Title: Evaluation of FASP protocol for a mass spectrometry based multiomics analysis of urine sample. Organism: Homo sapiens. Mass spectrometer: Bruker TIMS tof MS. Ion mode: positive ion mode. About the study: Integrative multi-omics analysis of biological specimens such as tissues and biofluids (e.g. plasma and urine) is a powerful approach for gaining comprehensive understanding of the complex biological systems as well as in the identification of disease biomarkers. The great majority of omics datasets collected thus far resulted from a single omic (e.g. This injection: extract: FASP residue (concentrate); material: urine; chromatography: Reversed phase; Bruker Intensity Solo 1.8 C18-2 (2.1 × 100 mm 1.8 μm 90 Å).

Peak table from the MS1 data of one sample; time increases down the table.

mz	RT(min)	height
139.0020	5.43	4.4e3
160.0962	5.43	3.7e3
100.0753	5.43	2.5e3
114.0545	5.43	2.2e3
247.1092	5.43	2.1e3
393.1679	5.44	8.1e3
316.1745	5.44	5.2e3
263.1018	5.44	4.7e3
168.0285	5.44	4.6e3
214.0337	5.44	4.5e3
242.6649	5.44	3.9e3
453.1965	5.44	3.3e3
70.0649	5.45	1.2e4
307.1643	5.45	6.1e3
432.1683	5.45	3.6e3
270.1914	5.45	2.7e3
84.0442	5.45	2.3e3
132.0649	5.46	5.4e3
711.5716	5.46	4.4e3
210.1118	5.46	3.6e3
623.2506	5.46	3.5e3
711.3204	5.46	3.1e3
334.1105	5.46	2.9e3
408.7301	5.46	2.7e3
474.1892	5.46	2.2e3
942.7604	5.47	8.6e3
657.2762	5.47	8.1e3
386.1432	5.47	6.1e3
171.0647	5.47	5.4e3
260.0578	5.47	2.6e3
559.2158	5.47	2.5e3
225.0860	5.47	2.4e3
135.0293	5.47	2.2e3
322.1308	5.48	6.9e3
332.1691	5.48	6.1e3
107.0486	5.48	5.8e3
79.0540	5.48	5.0e3
153.0540	5.48	4.0e3
426.1469	5.48	2.7e3
83.0491	5.48	2.4e3
305.0855	5.49	4.7e3
292.0840	5.49	4.5e3
202.1068	5.49	4.4e3
445.1802	5.49	3.9e3
184.0960	5.49	3.4e3
539.2318	5.49	2.1e3
242.0992	5.50	7.0e3
90.0547	5.50	6.5e3
326.1084	5.50	5.5e3
339.0922	5.50	3.4e3
366.1757	5.50	2.2e3
327.0672	5.51	7.4e3
282.1438	5.51	6.2e3
220.0960	5.51	4.0e3
298.0956	5.51	3.6e3
664.8063	5.51	3.3e3
169.0488	5.51	3.3e3
517.1852	5.51	3.1e3
388.1225	5.51	2.7e3
61.0395	5.51	2.6e3
572.7650	5.51	2.2e3
129.0540	5.52	8.7e3
196.1439	5.52	7.6e3
314.1587	5.52	5.2e3
703.3226	5.52	3.5e3
226.1070	5.52	2.7e3
362.1076	5.52	2.5e3
664.5555	5.52	2.4e3
745.9596	5.52	2.3e3
304.1756	5.52	2.2e3
367.0621	5.53	5.6e3
389.1541	5.53	4.9e3
692.3697	5.53	3.9e3
621.6339	5.53	3.1e3
621.8014	5.53	3.0e3
821.3968	5.53	2.7e3
306.1656	5.53	2.5e3
216.0859	5.54	6.7e3
234.0964	5.54	6.7e3
318.1648	5.54	6.3e3
215.1384	5.54	5.1e3
393.2036	5.54	4.3e3
703.5736	5.54	3.7e3
493.2273	5.54	3.2e3
821.6473	5.54	3.0e3
746.1604	5.54	2.8e3
55.0176	5.54	2.7e3
745.7589	5.54	2.3e3
198.0753	5.55	7.7e3
437.1539	5.55	4.8e3
245.0622	5.55	4.1e3
286.1384	5.55	3.7e3
361.1161	5.55	3.1e3
319.1350	5.55	2.6e3
283.0742	5.55	2.4e3
362.1211	5.55	2.3e3
203.1170	5.55	2.3e3
347.0959	5.55	2.1e3
185.1026	5.56	9.6e3
256.0776	5.56	8.3e3
